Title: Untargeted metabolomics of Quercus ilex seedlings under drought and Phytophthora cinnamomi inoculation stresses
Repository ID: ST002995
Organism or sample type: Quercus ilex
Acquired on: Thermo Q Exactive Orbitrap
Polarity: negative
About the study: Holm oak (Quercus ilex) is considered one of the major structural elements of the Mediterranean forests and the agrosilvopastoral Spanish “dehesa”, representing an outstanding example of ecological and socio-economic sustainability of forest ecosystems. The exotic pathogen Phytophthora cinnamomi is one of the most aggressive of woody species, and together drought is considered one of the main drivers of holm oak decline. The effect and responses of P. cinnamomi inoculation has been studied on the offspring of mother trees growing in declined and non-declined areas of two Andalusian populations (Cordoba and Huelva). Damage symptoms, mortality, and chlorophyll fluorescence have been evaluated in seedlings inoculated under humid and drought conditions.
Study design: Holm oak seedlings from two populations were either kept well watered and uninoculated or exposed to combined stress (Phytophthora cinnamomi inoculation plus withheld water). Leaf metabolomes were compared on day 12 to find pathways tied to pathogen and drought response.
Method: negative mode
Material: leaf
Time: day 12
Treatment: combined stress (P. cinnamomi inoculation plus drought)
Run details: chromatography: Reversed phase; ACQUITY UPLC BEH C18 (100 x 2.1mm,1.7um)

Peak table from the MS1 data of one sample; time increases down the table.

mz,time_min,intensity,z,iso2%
613.213,5.94,9.6e5,1,-
463.218,5.94,8.1e5,1,-
555.208,5.95,4.9e6,1,-
611.255,5.95,3.9e6,1,9
577.212,5.95,3.4e6,1,-
572.198,5.95,2.6e6,1,8
627.138,5.95,2.1e6,1,-
577.286,5.95,1.8e6,1,-
539.234,5.95,1.3e6,1,20
1019.413,5.95,2.7e6,1,20
461.203,5.95,8.9e5,-,-
641.154,5.96,3.2e6,1,12
137.024,5.96,2.5e6,-,-
548.181,5.96,1.1e6,-,-
629.161,5.96,1.1e6,1,-
574.225,5.96,1.1e6,1,-
621.182,5.96,9.8e5,1,-
393.177,5.96,8.4e5,-,-
423.166,5.96,7.4e5,1,-
629.115,5.96,4.2e6,1,8
645.178,5.96,1.4e6,1,-
373.129,5.96,9.6e5,1,-
587.234,5.96,9.0e5,1,-
674.256,5.96,7.6e5,1,-
743.107,5.97,9.5e5,1,-
91.004,5.97,5.2e6,-,-
959.413,5.97,9.4e5,1,-
525.198,5.97,8.4e5,1,-
547.178,5.98,3.8e6,-,-
137.024,5.98,3.0e6,1,-
635.081,5.98,1.0e6,1,32
593.208,5.98,6.7e6,1,6
713.097,5.98,4.1e6,1,10
547.070,5.98,2.0e6,1,-
563.196,5.98,1.8e6,1,-
661.195,5.98,1.7e6,1,-
697.080,5.98,1.1e6,1,-
501.065,5.98,1.1e6,1,-
569.162,5.98,1.0e6,1,-
391.161,5.99,3.9e6,1,-
372.250,5.99,2.5e6,1,-
136.991,5.99,1.5e6,-,-
621.086,5.99,9.0e5,1,-
585.217,5.99,9.0e5,1,-
597.088,5.99,8.1e5,1,-
549.128,5.99,7.3e5,1,-
459.148,5.99,2.9e6,1,-
361.150,5.99,2.5e6,1,-
567.208,5.99,1.7e6,1,-
440.238,5.99,1.6e6,1,-
553.229,5.99,7.9e5,-,-
589.229,6.00,1.8e6,1,-
207.066,6.00,3.1e6,1,-
165.056,6.00,1.7e6,1,-
525.161,6.00,8.6e5,1,25
601.228,6.00,7.5e5,1,-
625.214,6.01,2.1e6,1,-
147.045,6.01,1.4e6,-,-
467.177,6.01,6.4e6,1,4
597.276,6.01,4.1e6,1,7
603.245,6.01,3.4e6,1,9
445.169,6.01,1.7e6,1,-
469.207,6.01,1.2e6,1,-
581.282,6.01,8.3e5,1,-
347.171,6.02,1.6e6,1,-
579.266,6.02,1.6e6,1,-
435.224,6.02,7.9e5,1,-
533.127,6.02,2.3e6,1,-
583.166,6.02,1.2e6,1,-
393.155,6.02,7.5e5,-,-
91.004,6.03,6.0e6,-,-
226.978,6.03,3.8e6,-,-
110.976,6.03,2.4e6,-,-
419.135,6.03,2.1e6,1,-
499.203,6.03,1.5e6,1,-
235.926,6.04,2.3e6,-,-
473.164,6.04,1.6e6,1,-
473.130,6.04,7.6e5,-,-
377.182,6.05,6.5e6,1,3
447.187,6.05,1.6e6,1,-
110.976,6.05,2.5e6,-,-
131.071,6.05,2.1e6,-,-
423.296,6.05,1.5e6,1,-
112.982,6.06,2.8e6,-,-
173.082,6.06,2.3e6,1,-
471.186,6.06,8.8e5,-,-
549.101,6.06,6.7e6,1,6
591.151,6.06,3.6e6,1,8
537.219,6.07,1.9e6,1,-
435.187,6.07,1.3e6,1,-
465.119,6.07,1.3e6,1,-
331.140,6.07,1.2e6,1,-
579.112,6.07,9.2e5,1,-
503.096,6.07,7.8e5,1,-
547.180,6.07,3.1e6,1,-
563.195,6.07,1.9e6,1,-
551.213,6.07,7.6e5,1,-
479.213,6.08,7.0e6,1,5
319.140,6.08,6.6e6,1,3
517.190,6.08,5.7e6,1,-
585.178,6.08,1.2e6,1,-
569.162,6.08,9.6e5,1,-
91.004,6.08,5.1e6,-,-
519.171,6.08,4.3e6,1,22
523.239,6.08,3.9e6,1,5
587.234,6.08,2.5e6,1,-
587.159,6.08,1.2e6,1,-
615.226,6.08,1.1e6,1,-
112.982,6.09,3.0e6,-,-
511.239,6.09,2.8e6,1,-
547.239,6.09,2.5e6,1,-
423.179,6.09,1.1e6,1,34
355.103,6.09,8.2e5,-,-
569.224,6.09,8.1e5,1,-
431.192,6.09,3.0e6,1,-
499.180,6.09,2.9e6,1,-
485.179,6.09,1.8e6,1,14
579.228,6.09,9.4e5,-,-
503.141,6.10,2.8e6,1,-
503.177,6.10,1.5e6,1,-
600.390,6.10,6.6e6,1,33
447.093,6.10,5.1e6,1,4
523.218,6.10,3.0e6,1,-
565.250,6.10,1.6e6,1,-
637.211,6.10,9.5e5,1,-
678.405,6.11,7.0e6,1,10
696.364,6.11,4.4e6,1,14
375.166,6.11,3.4e6,1,-
662.390,6.11,2.7e6,1,10
627.409,6.11,2.2e6,1,-
635.253,6.11,1.5e6,1,-
443.153,6.11,1.4e6,1,-
727.092,6.11,1.3e6,1,-
665.091,6.11,1.2e6,-,-
505.193,6.11,8.3e5,1,62
682.348,6.11,1.8e6,1,14
651.096,6.11,1.4e6,1,-
676.396,6.11,7.8e5,1,-
361.150,6.12,2.4e6,1,-
541.174,6.12,3.0e6,1,-
214.145,6.12,2.1e6,1,-
665.242,6.12,7.7e5,-,-
537.255,6.13,3.3e6,1,-
643.130,6.13,3.2e6,1,8
577.287,6.13,8.0e5,1,-
429.176,6.14,1.4e6,1,-
625.213,6.14,9.7e5,1,-
531.185,6.14,9.1e5,-,-
445.169,6.14,3.1e6,1,-
603.245,6.14,1.4e6,1,-
521.203,6.14,9.5e5,1,-
481.169,6.14,8.9e5,-,-
813.297,6.14,8.7e5,1,-
649.250,6.15,1.1e6,1,-
413.182,6.15,9.2e5,-,-
551.271,6.15,9.1e5,1,-
405.156,6.15,8.3e5,1,-
605.166,6.15,1.4e6,1,-
441.198,6.16,1.9e6,1,-
345.155,6.16,1.5e6,1,-
535.182,6.16,8.4e5,1,-
579.112,6.16,8.1e5,1,-
481.135,6.16,5.9e6,1,4
465.119,6.16,1.7e6,1,-
423.296,6.16,1.7e6,1,-
533.106,6.16,9.0e5,1,-
701.266,6.16,8.7e5,1,-
567.081,6.16,7.8e5,1,-
541.135,6.17,7.0e6,1,6
110.976,6.17,2.5e6,-,-
112.982,6.17,2.5e6,-,-
683.216,6.17,7.5e5,-,-
91.004,6.17,5.4e6,-,-
569.224,6.17,4.6e6,1,-
425.101,6.17,4.3e6,1,29
457.112,6.17,3.5e6,1,-
227.071,6.17,2.9e6,1,-
521.075,6.17,1.3e6,1,-
507.059,6.17,8.1e5,1,-
487.101,6.18,3.1e6,1,-
403.114,6.18,2.2e6,1,-
617.224,6.18,1.5e6,1,-
452.120,6.18,1.0e6,-,-
639.205,6.18,7.7e5,1,-
537.179,6.18,9.7e5,1,-
130.944,6.19,5.5e6,-,-
469.193,6.19,3.4e6,1,6
343.140,6.19,3.3e6,1,-
473.166,6.19,2.0e6,-,-
407.168,6.19,1.4e6,1,-
461.145,6.19,1.2e6,1,-
421.281,6.19,1.1e6,1,-
361.165,6.19,9.2e5,-,-
537.198,6.19,2.2e6,1,-
487.216,6.19,1.4e6,1,-
563.234,6.19,1.0e6,1,-
467.169,6.20,5.1e6,1,4
419.229,6.20,4.7e6,1,5
501.143,6.20,1.8e6,1,-
461.239,6.20,1.3e6,1,-
505.099,6.20,6.0e6,1,6
405.167,6.20,4.4e6,1,-
112.982,6.20,2.9e6,-,-
521.166,6.20,9.9e5,1,-
603.185,6.21,3.0e6,1,10
461.203,6.21,2.2e6,-,-
603.244,6.21,1.2e6,-,-
649.250,6.21,9.3e5,1,-
808.592,6.21,8.6e5,1,-
271.116,6.21,8.6e5,-,-
130.944,6.21,6.5e6,-,-
503.177,6.21,4.7e6,1,-
110.976,6.21,2.9e6,-,-
541.185,6.21,1.2e6,1,45
432.186,6.21,1.2e6,-,-
397.150,6.21,7.4e5,-,-
507.208,6.22,1.7e6,1,-
461.109,6.22,7.9e5,1,-
433.114,6.22,1.8e6,1,-
511.164,6.22,1.3e6,1,-
585.217,6.22,8.9e5,1,-
569.166,6.22,7.9e5,1,-
91.004,6.23,5.0e6,-,-
515.080,6.23,2.3e6,1,-
601.213,6.23,1.8e6,1,8
405.178,6.23,1.7e6,1,-
545.070,6.23,1.3e6,1,-
485.128,6.23,1.9e6,1,-
637.190,6.23,1.7e6,1,-
629.245,6.23,1.3e6,1,-
533.187,6.23,8.8e5,1,-
607.201,6.24,3.8e6,1,6
561.086,6.24,2.4e6,1,-
575.190,6.24,1.5e6,1,30
481.193,6.24,8.8e5,1,-
671.166,6.24,7.8e5,1,-
493.229,6.25,5.4e6,1,5
561.217,6.25,8.8e5,-,-
857.302,6.25,1.8e6,1,17
571.164,6.25,1.2e6,1,-
191.035,6.26,4.1e6,1,-
547.239,6.26,2.6e6,1,-
421.281,6.26,2.1e6,1,-
615.227,6.26,1.3e6,1,-
523.218,6.26,9.3e5,1,-
533.224,6.26,1.1e6,1,-
193.050,6.26,1.1e6,-,-
517.171,6.26,8.3e5,1,-
625.120,6.26,7.7e5,1,-
503.141,6.27,3.9e6,1,5
112.981,6.27,2.5e6,-,-
697.102,6.27,2.0e6,1,9
547.201,6.27,2.0e6,1,-
597.182,6.27,8.6e5,1,-
387.091,6.28,1.4e6,1,-
211.098,6.28,1.3e6,-,-
175.025,6.28,8.2e5,-,-
145.087,6.28,1.8e6,1,-
605.243,6.28,1.4e6,1,-
587.252,6.29,1.2e6,1,14
565.250,6.29,7.8e5,1,-
433.208,6.29,5.6e6,1,4
775.282,6.29,1.2e6,1,-
645.276,6.29,1.0e6,1,-
555.207,6.30,3.7e6,1,-
459.130,6.30,1.3e6,1,-
212.911,6.30,1.3e6,-,-
575.270,6.30,8.9e5,1,-
575.102,6.30,7.7e5,1,-
591.097,6.30,4.1e6,1,7
501.196,6.30,2.6e6,1,-
545.091,6.30,2.4e6,1,-
365.181,6.30,2.1e6,1,-
497.166,6.30,1.6e6,1,-
573.122,6.30,1.1e6,1,-
433.169,6.30,1.1e6,1,-
575.080,6.30,9.4e5,1,-
621.107,6.30,8.8e5,1,-
439.291,6.30,8.7e5,-,-
519.187,6.30,8.0e5,-,-
429.176,6.31,5.1e6,1,-
112.982,6.31,2.7e6,-,-
461.203,6.31,1.7e6,1,-
287.150,6.31,1.6e6,1,-
101.934,6.31,1.3e6,-,-
206.943,6.31,1.0e6,-,-
512.203,6.31,1.0e6,1,-
509.203,6.31,7.2e5,1,-
417.083,6.32,3.8e6,1,-
204.946,6.32,1.6e6,-,-
463.219,6.32,1.1e6,1,-
491.083,6.32,9.9e5,1,-
555.224,6.32,2.4e6,1,-
611.234,6.32,8.3e5,1,-
563.234,6.33,1.3e6,1,85
507.244,6.33,8.1e5,1,-
487.161,6.33,7.9e5,1,-
557.239,6.34,5.6e6,1,7
787.173,6.34,2.9e6,1,12
249.080,6.34,1.9e6,1,10
423.296,6.34,1.3e6,1,-
505.172,6.34,9.0e5,1,-
441.198,6.35,5.0e6,1,-
509.185,6.35,2.4e6,1,-
745.271,6.35,1.6e6,1,-
551.271,6.35,2.1e6,1,-
417.214,6.36,2.6e6,1,-
485.202,6.36,1.4e6,1,-
467.192,6.36,9.2e5,1,18
549.255,6.36,8.3e5,1,-
91.004,6.36,5.6e6,-,-
535.182,6.36,1.2e6,1,-
232.944,6.37,1.4e6,-,-
216.928,6.37,8.4e5,-,-
617.245,6.37,2.7e6,1,18
583.333,6.37,1.8e6,1,-
537.327,6.37,8.8e5,1,-
254.926,6.37,7.9e5,-,-
553.229,6.38,6.2e6,1,-
241.108,6.38,3.4e6,1,-
384.935,6.38,2.4e6,-,-
517.191,6.38,1.5e6,1,-
621.216,6.38,1.5e6,1,-
539.156,6.38,1.2e6,1,-
395.192,6.38,1.0e6,1,-
197.963,6.38,8.1e5,-,-
659.235,6.38,7.4e5,1,-
110.976,6.38,2.9e6,-,-
569.224,6.38,2.0e6,1,45
509.145,6.38,1.2e6,1,15
517.171,6.38,1.1e6,1,-
805.292,6.39,1.2e6,1,14
577.286,6.39,1.1e6,1,-
631.261,6.39,1.1e6,1,-
511.181,6.39,9.2e5,-,-
375.166,6.40,3.7e6,1,16
461.073,6.40,1.9e6,1,-
633.255,6.40,1.4e6,1,20
533.224,6.40,1.3e6,1,-
599.234,6.40,2.4e6,1,-
501.162,6.40,1.3e6,1,-
328.025,6.40,1.0e6,1,-
451.219,6.40,9.5e5,-,-
583.240,6.41,3.1e6,1,7
512.203,6.41,1.6e6,1,-
559.218,6.41,8.6e5,1,-
315.145,6.41,3.8e6,1,-
451.140,6.41,1.4e6,1,-
511.240,6.41,7.7e5,1,-
387.145,6.42,2.7e6,1,-
555.207,6.42,2.3e6,1,-
469.193,6.42,1.6e6,1,-
251.090,6.42,1.5e6,1,-
449.203,6.42,1.3e6,-,-
541.229,6.42,7.4e5,-,-
501.138,6.42,1.4e6,1,-
656.226,6.42,8.9e5,1,-
645.276,6.43,1.7e6,1,9
487.216,6.43,7.7e5,-,-
675.287,6.44,3.0e6,1,10
419.229,6.44,1.8e6,1,-
153.092,6.44,4.4e6,1,-
653.206,6.44,2.9e6,1,-
219.064,6.44,2.8e6,1,-
401.049,6.44,1.4e6,1,-
553.322,6.44,8.1e5,1,-
110.976,6.45,2.9e6,-,-
485.334,6.45,1.4e6,1,-
607.201,6.45,1.3e6,1,-
495.224,6.45,1.2e6,1,-
130.944,6.45,5.3e6,-,-
367.153,6.46,9.6e5,1,32
483.208,6.46,9.3e5,1,-
437.166,6.46,1.8e6,1,11
429.154,6.46,1.2e6,1,-
145.087,6.46,1.1e6,-,-
443.156,6.46,7.2e5,1,-
775.282,6.47,1.1e6,1,-
601.250,6.47,9.9e5,1,-
209.079,6.47,8.3e5,-,-
130.944,6.47,5.9e6,-,-
655.222,6.47,2.6e6,-,-
315.015,6.47,1.7e6,1,-
495.187,6.47,1.4e6,1,-
469.184,6.47,9.3e5,1,-
421.163,6.47,8.7e5,-,-
407.183,6.47,8.1e5,-,-
561.195,6.48,3.6e6,1,8
447.093,6.48,2.8e6,1,-
511.182,6.48,2.1e6,1,-
551.271,6.48,1.7e6,1,-
445.151,6.48,1.0e6,1,-
483.164,6.48,7.7e5,1,-
131.944,6.48,7.3e5,-,-
421.281,6.48,2.6e6,1,-
745.271,6.48,1.7e6,1,22
541.229,6.48,1.5e6,1,-
461.239,6.48,1.4e6,-,-
645.198,6.48,8.9e5,1,-
641.115,6.48,7.8e5,1,-
